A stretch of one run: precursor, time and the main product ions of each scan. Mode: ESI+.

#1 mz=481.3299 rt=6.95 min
104.1120 ... 4
165.0963 ... 5
181.0307 ... 3
184.0780 ... 6
187.0406 ... 13
188.0449 ... 2
317.2488 ... 32
318.2508 ... 12
479.3114 ... 3
481.3307 ... 100

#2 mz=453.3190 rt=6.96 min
95.0914 ... 7
109.1058 ... 5
115.0431 ... 11
135.1228 ... 4
137.0633 ... 11
149.1027 ... 5
163.0775 ... 4
165.0978 ... 14
205.1262 ... 6
453.3136 ... 100

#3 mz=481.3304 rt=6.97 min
104.1129 ... 4
165.0964 ... 6
184.0768 ... 3
187.0412 ... 5
205.1276 ... 2
224.0941 ... 2
317.2492 ... 15
318.2490 ... 3
479.3136 ... 2
481.3309 ... 100

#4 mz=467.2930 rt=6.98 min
81.0774 ... 9
149.1019 ... 21
155.0178 ... 6
189.1285 ... 8
191.1094 ... 6
223.1123 ... 5
292.2990 ... 7
355.2166 ... 5
465.2981 ... 36
467.2936 ... 100

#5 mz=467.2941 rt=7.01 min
121.1085 ... 6
149.1016 ... 19
151.0810 ... 8
189.1366 ... 9
226.1472 ... 10
292.3024 ... 10
315.2347 ... 9
447.2598 ... 11
465.3010 ... 39
467.2947 ... 100

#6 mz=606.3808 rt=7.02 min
131.0759 ... 19
142.9446 ... 3
172.9461 ... 3
539.2717 ... 3
570.3697 ... 28
570.8685 ... 18
571.3751 ... 9
571.8541 ... 2
603.3800 ... 4
606.3801 ... 100

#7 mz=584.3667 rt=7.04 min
131.0752 ... 16
189.1154 ... 3
201.1018 ... 3
230.1238 ... 4
259.1422 ... 3
548.3553 ... 27
548.8575 ... 18
549.3571 ... 6
549.8633 ... 2
584.3664 ... 100

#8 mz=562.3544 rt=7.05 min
89.0657 ... 2
103.0819 ... 2
117.0965 ... 3
131.0756 ... 18
230.1182 ... 2
526.3437 ... 33
526.8439 ... 19
527.3518 ... 7
559.3522 ... 2
562.3545 ... 100

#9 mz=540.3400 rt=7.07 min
103.0806 ... 3
131.0755 ... 10
132.1078 ... 2
201.1001 ... 2
477.2716 ... 2
504.2847 ... 3
504.3294 ... 19
504.8297 ... 14
505.3330 ... 5
540.3416 ... 100

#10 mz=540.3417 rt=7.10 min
117.0965 ... 4
131.0755 ... 4
132.1085 ... 1
175.1399 ... 1
498.4998 ... 1
504.3300 ... 6
504.8306 ... 5
505.3292 ... 3
511.3403 ... 3
540.3398 ... 100

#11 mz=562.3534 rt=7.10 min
117.0959 ... 4
131.0757 ... 4
141.0953 ... 1
175.1355 ... 2
289.1315 ... 1
526.3453 ... 7
526.8425 ... 3
533.8519 ... 2
559.3663 ... 1
562.3533 ... 100

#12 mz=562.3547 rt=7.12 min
117.0957 ... 3
131.0766 ... 4
175.1363 ... 3
405.2120 ... 3
526.3444 ... 9
526.8484 ... 4
527.3457 ... 2
533.3512 ... 2
560.3212 ... 2
562.3529 ... 100

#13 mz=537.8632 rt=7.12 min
117.0966 ... 56
175.1415 ... 40
184.0783 ... 70
361.1894 ... 40
419.2324 ... 36
477.2653 ... 31
504.3342 ... 100
511.3378 ... 51
511.8446 ... 32
535.3187 ... 43

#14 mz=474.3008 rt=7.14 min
131.0758 ... 5
133.1069 ... 4
165.0959 ... 8
181.0889 ... 4
189.1334 ... 4
230.1216 ... 7
438.2913 ... 28
438.7921 ... 21
439.2923 ... 5
474.3012 ... 100

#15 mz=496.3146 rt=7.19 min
109.1059 ... 2
116.0736 ... 2
117.0962 ... 2
184.0798 ... 2
389.2198 ... 3
467.3129 ... 3
493.2924 ... 2
494.3260 ... 2
494.3636 ... 3
496.3140 ... 100

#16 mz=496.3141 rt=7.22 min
117.0983 ... 2
155.0134 ... 4
175.1362 ... 2
184.0764 ... 4
355.1915 ... 2
467.3138 ... 3
467.8099 ... 3
493.2948 ... 3
494.3088 ... 2
496.3142 ... 100

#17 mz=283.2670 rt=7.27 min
81.0766 ... 50
83.0922 ... 74
93.0759 ... 66
95.0910 ... 86
97.0703 ... 52
107.0913 ... 82
109.1066 ... 48
121.1066 ... 91
135.1222 ... 100
149.1376 ... 66

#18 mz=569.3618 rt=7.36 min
103.0444 ... 1
117.0969 ... 2
175.1375 ... 2
233.1778 ... 1
313.1998 ... 1
361.1886 ... 2
533.3538 ... 1
533.8569 ... 1
540.3627 ... 2
569.3619 ... 100

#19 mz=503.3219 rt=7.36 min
122.0329 ... 5
131.0759 ... 9
164.0435 ... 3
467.3139 ... 44
467.8122 ... 23
468.3130 ... 9
468.8143 ... 3
500.3751 ... 5
501.3587 ... 12
503.3214 ... 100

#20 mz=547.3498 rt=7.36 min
103.0443 ... 2
117.0979 ... 2
175.1386 ... 2
375.2004 ... 2
487.2832 ... 2
505.3234 ... 2
518.3498 ... 3
518.8444 ... 2
523.3329 ... 3
547.3492 ... 100

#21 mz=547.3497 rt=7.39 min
103.0446 ... 2
104.1122 ... 1
117.0965 ... 3
184.0790 ... 5
375.2021 ... 2
487.2796 ... 3
505.3229 ... 2
518.3489 ... 3
523.3327 ... 2
547.3491 ... 100

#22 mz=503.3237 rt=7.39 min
122.0333 ... 8
129.0752 ... 4
131.0752 ... 6
259.1436 ... 4
467.3138 ... 32
467.8130 ... 27
468.3159 ... 7
500.3783 ... 5
501.3596 ... 31
503.3224 ... 100

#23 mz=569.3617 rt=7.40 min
103.0447 ... 2
117.0973 ... 2
131.0742 ... 2
175.1376 ... 2
313.2043 ... 1
419.2269 ... 3
477.2660 ... 3
535.3046 ... 2
540.3585 ... 2
569.3611 ... 100

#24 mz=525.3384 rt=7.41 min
86.1016 ... 5
104.1121 ... 23
125.0054 ... 6
184.0782 ... 73
185.0813 ... 4
341.3073 ... 4
496.3311 ... 7
496.8399 ... 3
506.3611 ... 3
525.3345 ... 100

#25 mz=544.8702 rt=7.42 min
103.0440 ... 70
117.0963 ... 100
175.1382 ... 63
433.2512 ... 66
487.2956 ... 40
491.2888 ... 59
518.3484 ... 57
518.8420 ... 42
523.3320 ... 65
543.3582 ... 51

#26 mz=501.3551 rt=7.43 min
131.0770 ... 1
201.1001 ... 1
230.1231 ... 1
467.3119 ... 9
467.8122 ... 4
468.3070 ... 1
498.3689 ... 2
499.3394 ... 4
499.3752 ... 15
501.3566 ... 100

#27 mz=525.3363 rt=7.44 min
86.1031 ... 2
104.1128 ... 10
117.0957 ... 2
125.0053 ... 3
184.0776 ... 48
185.0803 ... 2
341.3044 ... 2
496.3342 ... 2
496.8327 ... 5
525.3350 ... 100

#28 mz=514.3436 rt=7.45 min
95.0919 ... 32
109.1059 ... 25
117.0612 ... 39
117.0969 ... 32
389.2174 ... 42
447.2593 ... 100
505.2986 ... 38
506.3116 ... 27
511.3049 ... 49
512.3103 ... 47

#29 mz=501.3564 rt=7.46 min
117.0969 ... 4
131.0759 ... 2
201.1028 ... 3
466.3081 ... 2
467.3132 ... 6
467.8137 ... 8
498.3614 ... 4
499.3747 ... 14
501.3568 ... 100

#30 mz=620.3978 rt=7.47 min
103.0817 ... 4
131.0755 ... 16
175.1370 ... 3
540.0065 ... 3
584.3271 ... 2
584.3850 ... 23
584.8405 ... 2
584.8890 ... 11
585.3860 ... 6
620.3952 ... 100

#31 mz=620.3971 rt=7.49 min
117.0946 ... 4
131.0762 ... 18
175.1367 ... 3
353.2043 ... 4
371.2125 ... 3
540.0092 ... 4
584.3848 ... 26
584.8888 ... 19
585.3877 ... 7
620.3954 ... 100

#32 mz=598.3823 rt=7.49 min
87.0494 ... 2
103.0816 ... 3
117.0948 ... 2
131.0754 ... 15
327.1837 ... 2
462.2718 ... 2
562.3732 ... 20
562.8737 ... 12
563.3777 ... 4
598.3820 ... 100

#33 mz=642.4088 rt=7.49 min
117.0957 ... 5
131.0753 ... 8
165.0955 ... 16
175.1375 ... 4
199.0253 ... 2
469.3667 ... 12
470.3694 ... 3
606.3975 ... 8
606.8950 ... 5
642.4087 ... 100

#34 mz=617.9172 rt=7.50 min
117.0965 ... 45
131.0762 ... 71
175.1362 ... 50
233.1781 ... 22
540.0118 ... 18
584.3838 ... 100
584.8836 ... 60
585.3875 ... 16
614.4048 ... 17
615.3882 ... 24

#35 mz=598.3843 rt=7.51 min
103.0814 ... 2
117.0977 ... 3
131.0761 ... 6
175.1367 ... 3
562.3729 ... 7
562.8746 ... 7
563.3694 ... 2
569.3775 ... 2
569.8839 ... 2
598.3832 ... 100

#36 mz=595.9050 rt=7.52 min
87.0512 ... 20
117.0969 ... 65
131.0766 ... 73
175.1373 ... 46
233.1768 ... 23
462.2686 ... 19
562.3734 ... 100
562.8787 ... 29
563.3762 ... 31
569.3831 ... 29

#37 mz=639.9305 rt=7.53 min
103.0441 ... 46
117.0972 ... 100
157.1272 ... 31
165.0950 ... 87
175.1372 ... 64
606.3979 ... 47
613.4081 ... 31
613.9063 ... 42
636.4255 ... 65
636.9252 ... 48

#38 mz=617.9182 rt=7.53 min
103.0446 ... 50
117.0973 ... 100
131.0762 ... 73
175.1368 ... 69
233.1801 ... 43
540.0029 ... 38
584.3883 ... 85
584.8881 ... 69
591.3951 ... 83
615.3840 ... 46

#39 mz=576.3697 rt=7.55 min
117.0967 ... 5
131.0759 ... 3
157.1250 ... 2
175.1367 ... 3
313.2013 ... 2
540.3622 ... 3
540.8598 ... 3
547.3646 ... 2
547.8785 ... 2
576.3699 ... 100

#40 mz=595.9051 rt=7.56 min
99.0859 ... 21
117.0966 ... 100
175.1378 ... 56
233.1810 ... 51
371.2426 ... 21
535.3102 ... 24
562.3690 ... 28
569.3792 ... 41
569.8843 ... 37
593.3571 ... 29

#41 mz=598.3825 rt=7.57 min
103.0443 ... 2
117.0952 ... 3
175.1385 ... 3
313.2019 ... 2
419.2286 ... 2
477.2745 ... 1
535.3078 ... 2
569.3805 ... 2
569.8799 ... 2
598.3827 ... 100

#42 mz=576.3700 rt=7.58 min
103.0444 ... 2
117.0962 ... 5
175.1396 ... 2
233.1740 ... 1
317.1619 ... 1
433.2370 ... 2
540.3595 ... 2
547.3721 ... 2
549.3220 ... 1
576.3700 ... 100

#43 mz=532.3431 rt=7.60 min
117.0956 ... 2
131.0757 ... 8
259.1414 ... 2
345.1920 ... 2
389.2531 ... 1
404.2387 ... 1
496.3330 ... 40
496.8337 ... 20
497.3370 ... 6
532.3438 ... 100

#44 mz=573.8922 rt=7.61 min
103.0438 ... 53
117.0957 ... 100
161.0866 ... 57
175.1356 ... 91
375.2032 ... 90
433.2451 ... 60
491.2855 ... 61
547.3656 ... 89
547.8649 ... 58
549.3283 ... 54

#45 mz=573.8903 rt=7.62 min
103.0452 ... 56
117.0979 ... 47
157.1272 ... 36
161.0840 ... 37
175.1390 ... 65
233.1803 ... 34
375.2024 ... 48
433.2361 ... 56
491.2811 ... 45
547.3668 ... 100

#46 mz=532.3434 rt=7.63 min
103.0815 ... 3
117.0954 ... 3
131.0755 ... 5
175.1396 ... 3
403.2262 ... 3
495.3441 ... 3
496.3321 ... 43
496.8351 ... 18
497.3364 ... 10
532.3426 ... 100

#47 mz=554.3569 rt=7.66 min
117.0963 ... 2
157.1263 ... 1
175.1371 ... 1
313.1996 ... 2
389.2209 ... 2
505.2973 ... 2
525.3524 ... 3
525.8569 ... 3
526.3710 ... 2
554.3563 ... 100

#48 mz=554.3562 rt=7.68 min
117.0592 ... 2
117.0969 ... 3
175.1377 ... 3
331.1793 ... 2
389.2168 ... 2
447.2558 ... 2
505.3197 ... 2
525.3571 ... 4
525.8593 ... 2
554.3574 ... 100

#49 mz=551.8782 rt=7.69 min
109.1069 ... 23
115.0816 ... 23
117.0969 ... 64
175.1369 ... 72
389.2212 ... 43
447.2578 ... 40
505.3017 ... 39
525.3516 ... 100
525.8594 ... 27
549.3508 ... 23

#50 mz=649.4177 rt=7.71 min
117.0961 ... 5
131.0753 ... 8
175.1376 ... 4
233.1769 ... 2
335.2589 ... 9
613.4095 ... 6
613.9107 ... 6
614.4054 ... 4
621.4160 ... 1
649.4154 ... 100

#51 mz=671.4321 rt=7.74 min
117.0967 ... 5
175.1376 ... 4
233.1811 ... 2
313.2029 ... 3
348.2889 ... 4
389.2550 ... 2
391.1937 ... 2
623.3641 ... 2
642.4218 ... 2
671.4301 ... 100

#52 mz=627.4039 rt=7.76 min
117.0970 ... 3
175.1384 ... 3
233.1803 ... 1
313.2011 ... 1
361.1886 ... 1
419.2274 ... 2
477.2666 ... 2
593.3548 ... 1
598.3970 ... 2
627.4030 ... 100

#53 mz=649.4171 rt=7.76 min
103.0444 ... 2
117.0969 ... 4
175.1381 ... 4
233.1779 ... 2
313.2004 ... 2
405.2113 ... 2
521.2937 ... 2
620.4156 ... 3
620.9119 ... 1
649.4166 ... 100

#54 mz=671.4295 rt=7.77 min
117.0973 ... 7
157.1078 ... 2
175.1397 ... 3
186.1272 ... 2
233.1800 ... 2
333.1551 ... 3
348.2929 ... 3
391.1947 ... 2
565.3203 ... 2
671.4301 ... 100

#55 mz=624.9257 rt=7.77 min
99.0859 ... 13
103.0454 ... 15
117.0963 ... 41
175.1370 ... 46
389.2519 ... 14
419.2314 ... 16
593.3544 ... 18
598.3992 ... 19
622.0303 ... 100
623.0331 ... 20

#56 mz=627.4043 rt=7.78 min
103.0449 ... 2
117.0963 ... 3
175.1367 ... 4
361.1856 ... 2
419.2234 ... 2
477.2677 ... 2
535.3096 ... 2
593.3524 ... 2
598.4028 ... 2
627.4036 ... 100

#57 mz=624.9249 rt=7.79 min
103.0447 ... 16
117.0957 ... 43
175.1388 ... 35
233.1788 ... 28
361.1873 ... 20
419.2239 ... 16
535.3123 ... 19
598.3996 ... 20
598.9053 ... 20
622.0308 ... 100

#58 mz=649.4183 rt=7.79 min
103.0437 ... 2
117.0969 ... 4
157.1087 ... 2
175.1366 ... 4
347.1711 ... 2
405.2127 ... 2
471.3824 ... 3
579.3366 ... 3
647.4166 ... 2
649.4166 ... 100

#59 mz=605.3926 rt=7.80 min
103.0444 ... 2
117.0969 ... 3
165.0956 ... 5
175.1372 ... 2
233.1783 ... 2
375.2026 ... 2
433.2440 ... 2
491.2873 ... 2
576.3877 ... 2
605.3900 ... 100

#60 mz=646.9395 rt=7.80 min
103.0449 ... 48
117.0962 ... 73
157.1272 ... 40
175.1376 ... 100
331.2256 ... 35
389.2480 ... 35
463.2508 ... 35
471.3857 ... 59
643.4353 ... 78
643.9310 ... 63

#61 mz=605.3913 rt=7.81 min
103.0451 ... 2
117.0960 ... 4
157.1270 ... 2
165.0961 ... 4
175.1375 ... 3
433.2406 ... 2
491.2793 ... 2
576.3876 ... 2
576.8875 ... 2
605.3907 ... 100

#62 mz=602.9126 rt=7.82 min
103.0448 ... 52
117.0961 ... 100
165.0961 ... 54
175.1375 ... 90
233.1796 ... 47
389.2534 ... 45
433.2414 ... 35
491.2810 ... 35
549.3261 ... 37
576.3908 ... 60

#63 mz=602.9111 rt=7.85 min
103.0442 ... 56
115.0800 ... 60
117.0976 ... 100
175.1387 ... 78
375.1988 ... 48
389.2524 ... 52
433.2418 ... 51
549.3279 ... 60
576.3830 ... 77
601.3895 ... 58

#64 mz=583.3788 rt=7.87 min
117.0619 ... 2
117.0960 ... 3
175.1381 ... 3
233.1786 ... 2
331.1769 ... 2
389.2167 ... 2
554.3709 ... 3
554.8768 ... 3
563.3388 ... 2
583.3764 ... 100

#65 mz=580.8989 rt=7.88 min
99.0866 ... 55
117.0954 ... 100
175.1362 ... 93
313.2000 ... 47
331.1745 ... 49
389.2170 ... 45
505.2971 ... 48
554.3770 ... 86
554.8704 ... 63
563.3378 ... 41

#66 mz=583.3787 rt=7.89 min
117.0966 ... 4
175.1374 ... 2
389.2178 ... 2
447.2593 ... 2
448.2888 ... 1
505.2977 ... 1
554.3759 ... 5
554.8798 ... 3
555.3762 ... 3
583.3771 ... 100

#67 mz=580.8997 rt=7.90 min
117.0601 ... 38
117.0971 ... 53
131.0767 ... 25
175.1355 ... 33
389.2277 ... 53
447.2574 ... 54
505.2961 ... 24
554.3737 ... 100
554.8796 ... 44
563.3390 ... 29

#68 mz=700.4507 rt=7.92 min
99.0864 ... 2
103.0447 ... 3
117.0966 ... 8
157.1272 ... 2
175.1374 ... 3
186.1270 ... 2
233.1771 ... 3
333.1555 ... 2
681.4087 ... 2
700.4510 ... 100

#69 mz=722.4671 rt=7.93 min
99.0853 ... 2
117.0965 ... 8
175.1375 ... 4
186.1274 ... 2
233.1785 ... 3
319.1403 ... 2
377.1859 ... 3
435.2200 ... 2
667.3874 ... 2
722.4646 ... 100

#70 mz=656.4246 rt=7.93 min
99.0866 ... 2
117.0973 ... 6
131.0750 ... 4
175.1392 ... 3
233.1811 ... 2
313.2037 ... 2
389.2504 ... 2
620.4145 ... 2
620.9100 ... 2
656.4247 ... 100

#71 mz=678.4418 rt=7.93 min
87.0508 ... 2
108.0914 ... 2
117.0960 ... 7
131.0750 ... 2
175.1384 ... 7
233.1768 ... 3
313.2065 ... 2
389.2561 ... 2
463.2563 ... 2
678.4378 ... 100

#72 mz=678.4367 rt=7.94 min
99.0867 ... 2
103.0446 ... 2
117.0968 ... 4
157.1075 ... 3
157.1274 ... 2
175.1378 ... 5
233.1808 ... 3
389.2562 ... 2
447.2934 ... 2
678.4368 ... 100

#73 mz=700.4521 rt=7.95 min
103.0452 ... 2
117.0966 ... 6
175.1369 ... 4
389.2562 ... 2
391.1935 ... 3
449.2397 ... 3
565.3201 ... 2
623.3610 ... 2
681.4036 ... 3
700.4507 ... 100

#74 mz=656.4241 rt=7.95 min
103.0448 ... 1
117.0954 ... 4
157.1261 ... 2
175.1377 ... 3
233.1779 ... 2
477.2709 ... 2
535.3112 ... 2
627.4189 ... 2
651.3939 ... 2
656.4243 ... 100

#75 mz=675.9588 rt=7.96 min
99.0874 ... 30
115.0809 ... 26
117.0959 ... 100
175.1364 ... 76
186.1288 ... 29
233.1782 ... 50
313.2039 ... 26
405.2125 ... 36
649.4380 ... 29
672.4497 ... 48

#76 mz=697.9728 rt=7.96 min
87.0518 ... 18
103.0451 ... 19
117.0967 ... 52
175.1372 ... 32
233.1778 ... 25
235.1199 ... 17
449.2388 ... 19
694.4651 ... 100
694.9659 ... 43
695.4627 ... 18

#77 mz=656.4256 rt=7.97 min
103.0443 ... 2
117.0960 ... 4
175.1384 ... 3
233.1780 ... 2
389.2517 ... 2
419.2259 ... 2
477.2685 ... 2
535.3087 ... 2
651.3923 ... 2
656.4238 ... 100

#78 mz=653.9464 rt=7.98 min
103.0439 ... 35
117.0966 ... 97
175.1372 ... 100
233.1768 ... 48
361.1859 ... 38
419.2272 ... 44
535.3094 ... 54
627.4227 ... 40
627.9230 ... 42
651.3933 ... 67

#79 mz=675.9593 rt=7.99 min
103.0459 ... 51
117.0966 ... 100
175.1364 ... 79
347.1685 ... 35
389.2535 ... 41
405.2136 ... 35
463.2495 ... 40
649.4303 ... 35
672.4473 ... 100
672.9485 ... 39

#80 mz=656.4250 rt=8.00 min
103.0436 ... 2
117.0963 ... 5
175.1371 ... 5
389.2555 ... 2
419.2265 ... 2
447.2928 ... 2
477.2709 ... 2
535.3095 ... 3
627.4213 ... 2
656.4240 ... 100

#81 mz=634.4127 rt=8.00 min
103.0447 ... 2
117.0951 ... 4
175.1380 ... 4
233.1783 ... 2
313.2004 ... 2
331.2137 ... 2
433.2432 ... 2
491.2871 ... 2
605.4135 ... 2
634.4105 ... 100

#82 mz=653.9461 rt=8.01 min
103.0445 ... 47
117.0957 ... 100
175.1370 ... 94
233.1766 ... 46
419.2287 ... 55
593.3499 ... 54
627.4249 ... 55
650.4319 ... 68
650.9346 ... 48
651.3958 ... 60

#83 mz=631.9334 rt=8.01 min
103.0456 ... 45
117.0963 ... 100
175.1379 ... 91
233.1787 ... 40
389.2537 ... 38
433.2454 ... 43
491.2834 ... 38
549.3310 ... 42
605.4103 ... 55
605.9106 ... 40

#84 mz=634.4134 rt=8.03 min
103.0437 ... 2
117.0958 ... 4
175.1372 ... 2
313.2017 ... 2
375.1988 ... 2
433.2432 ... 2
491.2862 ... 2
549.3235 ... 3
605.4113 ... 3
634.4109 ... 100

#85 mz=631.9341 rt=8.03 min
103.0448 ... 45
117.0974 ... 71
175.1372 ... 100
233.1740 ... 37
433.2428 ... 60
491.2845 ... 64
549.3204 ... 43
605.4118 ... 61
607.3643 ... 54
628.4193 ... 45

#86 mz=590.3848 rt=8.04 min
117.0950 ... 5
131.0757 ... 14
175.1377 ... 3
389.2572 ... 4
554.3763 ... 28
554.8732 ... 19
555.3790 ... 14
577.3628 ... 3
587.3939 ... 3
590.3832 ... 100

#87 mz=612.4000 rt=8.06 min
108.0934 ... 2
117.0955 ... 3
175.1376 ... 4
389.2185 ... 2
389.2590 ... 2
447.2598 ... 2
505.3007 ... 2
583.3940 ... 4
583.9023 ... 2
612.3978 ... 100

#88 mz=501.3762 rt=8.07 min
498.3604 ... 6
499.2852 ... 5
499.3423 ... 26
499.3773 ... 17
501.3799 ... 100

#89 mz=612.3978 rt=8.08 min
117.0966 ... 3
175.1377 ... 2
331.2132 ... 2
389.2190 ... 2
447.2603 ... 2
505.2992 ... 3
583.3923 ... 4
583.8933 ... 3
584.3976 ... 2
612.3973 ... 100

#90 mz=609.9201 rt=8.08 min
117.0954 ... 100
175.1375 ... 96
331.1752 ... 35
389.2145 ... 60
447.2593 ... 47
447.2958 ... 36
505.3038 ... 80
563.3400 ... 48
583.3953 ... 97
606.4128 ... 56

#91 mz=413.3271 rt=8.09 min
121.1082 ... 8
149.1020 ... 33
151.0821 ... 12
165.0973 ... 5
189.1317 ... 11
413.3264 ... 100

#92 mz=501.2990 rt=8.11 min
499.3414 ... 100
501.2982 ... 52

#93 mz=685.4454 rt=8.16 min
103.0440 ... 2
117.0965 ... 5
157.1103 ... 2
157.1241 ... 2
175.1381 ... 5
186.1264 ... 2
233.1790 ... 2
593.3527 ... 2
651.3937 ... 3
685.4456 ... 100

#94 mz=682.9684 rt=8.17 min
103.0433 ... 33
117.0956 ... 96
157.1267 ... 38
175.1373 ... 100
233.1795 ... 64
313.2007 ... 40
389.2508 ... 33
419.2270 ... 35
535.3079 ... 33
651.3915 ... 34

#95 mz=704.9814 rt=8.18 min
103.0443 ... 30
117.0971 ... 100
175.1370 ... 65
186.1306 ... 29
233.1783 ... 32
313.2009 ... 31
389.2548 ... 32
579.3412 ... 27
695.4190 ... 26
701.4718 ... 59

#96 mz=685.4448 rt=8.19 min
103.0450 ... 2
117.0968 ... 5
157.1095 ... 3
175.1377 ... 4
361.1877 ... 2
389.2528 ... 3
419.2271 ... 3
593.3535 ... 2
651.3921 ... 3
685.4454 ... 100

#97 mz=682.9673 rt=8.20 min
103.0440 ... 43
115.0803 ... 39
117.0961 ... 93
175.1379 ... 100
233.1788 ... 46
389.2526 ... 41
477.2670 ... 39
593.3520 ... 38
651.3936 ... 35
679.4626 ... 47

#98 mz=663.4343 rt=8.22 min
103.0460 ... 2
117.0962 ... 7
175.1381 ... 4
313.1997 ... 2
375.2021 ... 4
389.2531 ... 2
433.2441 ... 2
491.2839 ... 3
549.3304 ... 2
663.4323 ... 100

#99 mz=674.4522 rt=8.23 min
87.0499 ... 22
99.0854 ... 28
117.0963 ... 100
157.1259 ... 43
175.1375 ... 46
477.2677 ... 33
593.3530 ... 41
670.9196 ... 36
671.4216 ... 91
671.9227 ... 31

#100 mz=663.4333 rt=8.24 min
117.0961 ... 5
157.1078 ... 2
175.1381 ... 5
375.1990 ... 2
389.2538 ... 2
433.2435 ... 3
491.2859 ... 2
607.3693 ... 2
634.4295 ... 2
663.4315 ... 100

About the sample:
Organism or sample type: Mus musculus
Mass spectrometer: impact
Latitude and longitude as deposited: 32.84 N, 117.26 W
Time: day 35 post-infection
Extract: 50% methanol
Treatment: uninfected control
Health: healthy
Infection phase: post
Method: LC-MS C18 positive ESI, maXis Impact
Material: feces
MassIVE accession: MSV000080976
